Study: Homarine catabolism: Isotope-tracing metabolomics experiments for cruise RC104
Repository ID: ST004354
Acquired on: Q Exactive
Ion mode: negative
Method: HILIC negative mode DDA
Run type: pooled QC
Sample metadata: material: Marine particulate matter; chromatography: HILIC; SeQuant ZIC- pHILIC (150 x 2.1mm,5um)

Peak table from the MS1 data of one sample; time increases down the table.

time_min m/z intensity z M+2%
14.23 264.4119 1.9e4 - -
14.23 108.0383 1.8e4 - -
14.23 107.0366 1.8e4 - -
14.23 63.9912 1.6e4 - -
14.23 61.0037 1.6e4 - -
14.23 221.1539 1.5e4 - -
14.23 135.0664 1.5e4 - -
14.23 203.0929 1.5e4 - -
14.23 156.0556 1.4e4 - -
14.25 61.0005 1.2e5 - -
14.25 130.0398 6.8e4 - -
14.25 214.9329 2.9e4 - -
14.25 112.9842 2.1e4 - -
14.25 89.0131 1.7e4 - -
14.25 110.0427 1.7e4 - -
14.27 137.0344 2.5e4 - -
14.27 138.0297 1.7e4 - -
14.27 164.0454 1.4e4 - -
14.27 137.0456 1.4e4 - -
14.27 150.0297 1.3e4 - -
14.29 264.9102 2.7e4 - -
14.29 127.0500 1.3e4 - -
14.31 212.0175 3.4e4 - -
14.31 119.0237 2.0e4 - -
14.31 232.9236 1.6e4 - -
14.33 212.0546 8.6e4 - -
14.33 101.0343 2.1e4 - -
14.33 190.0724 1.6e4 - -
14.35 259.0220 4.8e4 - -
14.35 94.9916 4.6e4 - -
14.35 212.1323 3.3e4 - -
14.35 212.2360 1.7e4 - -
14.35 133.0395 1.7e4 - -
14.35 253.9236 1.6e4 - -
14.37 134.0711 1.7e4 - -
14.37 117.0193 1.5e4 - -
14.39 66.0084 2.3e4 - -
14.39 96.0077 2.1e4 - -
14.39 202.0726 2.0e4 - -
14.39 274.9215 1.3e4 - -
14.42 149.9615 3.3e4 - -
14.44 136.0504 8.5e4 - -
14.44 110.0346 4.5e4 - -
14.44 124.0503 4.1e4 - -
14.44 138.0661 3.4e4 - -
14.44 268.8982 2.9e4 - -
14.44 94.0284 2.7e4 - -
14.46 176.9315 5.7e4 - -
14.48 168.9802 8.3e4 - -
14.48 210.9073 7.7e4 - -
14.51 157.0508 8.1e4 - -
14.51 133.0505 7.4e4 - -
14.51 171.0666 5.6e4 - -
14.51 147.0664 4.1e4 - -
14.52 120.0554 1.1e5 - -
14.52 131.0350 9.4e4 - -
14.52 118.0397 7.8e4 - -
14.52 61.0357 7.1e4 - -
14.52 163.0615 6.9e4 - -
14.52 150.0661 6.7e4 - -
14.52 95.9507 6.2e4 - -
14.59 82.0397 1.0e5 - -
14.59 211.2788 9.5e4 - -
14.82 457.8892 1.1e5 - -
14.87 141.0003 9.3e4 - -
14.90 80.9155 9.1e4 - -
14.92 91.0207 8.2e4 - -
14.93 123.9008 5.2e4 - -
14.93 171.0667 5.1e4 - -
14.93 123.6509 4.3e4 - -
14.98 154.9051 5.5e4 - -
14.98 156.9383 4.5e4 - -
15.00 63.9994 6.6e4 - -
15.00 154.9124 4.7e4 - -
15.00 132.8666 3.3e4 - -
15.01 283.6358 3.9e4 - -
15.03 73.0282 4.4e4 - -
15.03 85.0282 3.8e4 - -
15.03 80.0104 2.2e4 - -
15.05 154.9644 6.8e4 - -
15.05 94.9916 5.6e4 - -
15.05 134.9147 4.1e4 - -
15.05 117.0180 3.5e4 - -
15.07 434.8006 5.4e4 - -
15.07 212.8745 5.4e4 - -
15.07 143.9777 3.2e4 - -
15.07 121.0282 2.9e4 - -
15.07 120.9366 2.2e4 - -
15.09 434.8135 1.8e4 - -
15.11 131.0351 7.1e4 - -
15.11 93.0081 6.3e4 - -
15.11 111.0551 5.7e4 - -
15.11 191.0189 5.5e4 - -
15.11 125.0344 4.3e4 - -
15.11 90.0084 3.5e4 - -
15.11 152.0455 3.3e4 - -
15.11 336.8460 2.4e4 - -
15.11 165.0183 1.7e4 - -
15.13 293.1755 2.2e4 - -
15.13 258.8739 1.7e4 - -
15.15 256.8764 5.7e4 - -
15.15 78.9175 4.1e4 - -
15.15 376.8130 2.0e4 - -
15.17 358.8150 1.6e4 - -
15.19 194.9297 1.0e5 - -
15.19 210.9073 6.0e4 - -
15.19 114.9004 1.7e4 - -
15.21 196.9274 2.9e4 - -
15.21 356.8237 1.8e4 - -
15.21 296.8688 1.6e4 - -
15.21 354.8595 1.4e4 - -
15.23 61.0007 1.1e5 - -
15.23 252.9207 4.2e4 - -
15.23 234.9225 2.6e4 - -
15.23 235.1208 1.7e4 - -
15.23 92.9742 1.3e4 - -
15.25 61.1149 6.5e4 - -
15.25 131.0350 4.7e4 - -
15.25 148.1120 4.1e4 - -
15.25 211.2792 4.0e4 - -
15.25 96.7127 1.5e4 - -
15.27 176.9316 5.8e4 - -
15.27 125.8990 1.8e4 - -
15.29 134.9806 1.1e5 - -
15.29 254.9183 2.3e4 - -
15.29 253.9215 1.7e4 - -
15.32 270.8959 1.4e4 - -
15.34 78.9577 2.2e4 - -
15.34 236.9198 1.3e4 - -
15.36 108.0190 4.7e4 - -
15.36 125.0343 4.6e4 - -
15.36 104.0240 2.5e4 - -
15.36 150.0298 2.1e4 - -
15.36 120.0190 1.6e4 - -
15.36 192.9091 1.5e4 - -
15.36 161.0821 1.5e4 - -
15.36 135.0664 1.4e4 - -
15.36 174.0775 1.3e4 - -
15.39 131.0350 6.6e4 - -
15.39 144.0556 2.7e4 - -
15.41 160.0617 2.0e4 - -
15.41 201.0772 1.7e4 - -
15.41 117.0193 1.5e4 - -
15.41 151.0614 1.5e4 - -
15.41 206.1622 1.4e4 - -
15.41 191.0565 1.3e4 - -
15.45 137.9396 5.4e4 - -
15.45 268.8983 3.4e4 - -
15.45 276.8795 1.3e4 - -
15.47 61.1150 7.5e4 - -
15.47 212.8742 4.5e4 - -
15.47 212.1321 2.7e4 - -
15.47 121.0282 2.4e4 - -
15.47 212.0259 1.5e4 - -
15.49 87.0438 4.0e4 - -
15.53 61.0173 2.9e4 - -
15.56 61.0168 5.8e4 - -
15.56 121.0281 2.3e4 - -
15.56 212.2362 1.7e4 - -
15.56 221.1538 1.5e4 - -
15.60 96.9760 4.1e4 - -
15.60 211.9115 1.6e4 - -
15.60 154.0863 1.6e4 - -
15.64 128.9667 3.0e4 - -
15.64 211.2793 2.9e4 - -
15.64 61.0184 1.9e4 - -
15.64 158.9552 1.6e4 - -
15.66 148.0505 1.1e5 - -
15.66 131.0351 8.8e4 - -
15.66 86.0234 6.7e4 - -
15.66 186.0776 4.6e4 - -
15.66 177.0772 3.8e4 - -
15.66 116.0241 3.5e4 - -
15.66 113.0343 3.3e4 - -
15.66 152.0454 2.8e4 - -
15.66 94.0033 2.0e4 - -
15.66 69.0081 1.8e4 - -
15.66 76.9867 1.7e4 - -
15.66 164.0818 1.6e4 - -
15.66 193.0723 1.5e4 - -
15.66 119.0602 1.4e4 - -
15.66 160.0618 1.4e4 - -
15.68 61.0011 9.0e4 - -
15.68 216.0761 1.4e4 - -
15.71 164.9383 2.0e4 - -
15.71 292.9133 1.8e4 - -
15.71 162.8923 1.4e4 - -
15.73 61.1149 4.8e4 - -
15.73 93.0163 2.2e4 - -
15.73 284.2672 1.4e4 - -
15.75 135.0664 1.4e4 - -
15.80 308.8909 1.7e4 - -
15.82 131.0350 7.1e4 - -
15.82 66.0084 4.2e4 - -
15.82 119.0238 3.0e4 - -
15.82 212.1238 1.4e4 - -
15.84 102.9873 1.4e4 - -
15.86 261.9127 1.6e4 - -
15.90 61.0168 3.4e4 - -
15.90 212.0182 3.2e4 - -
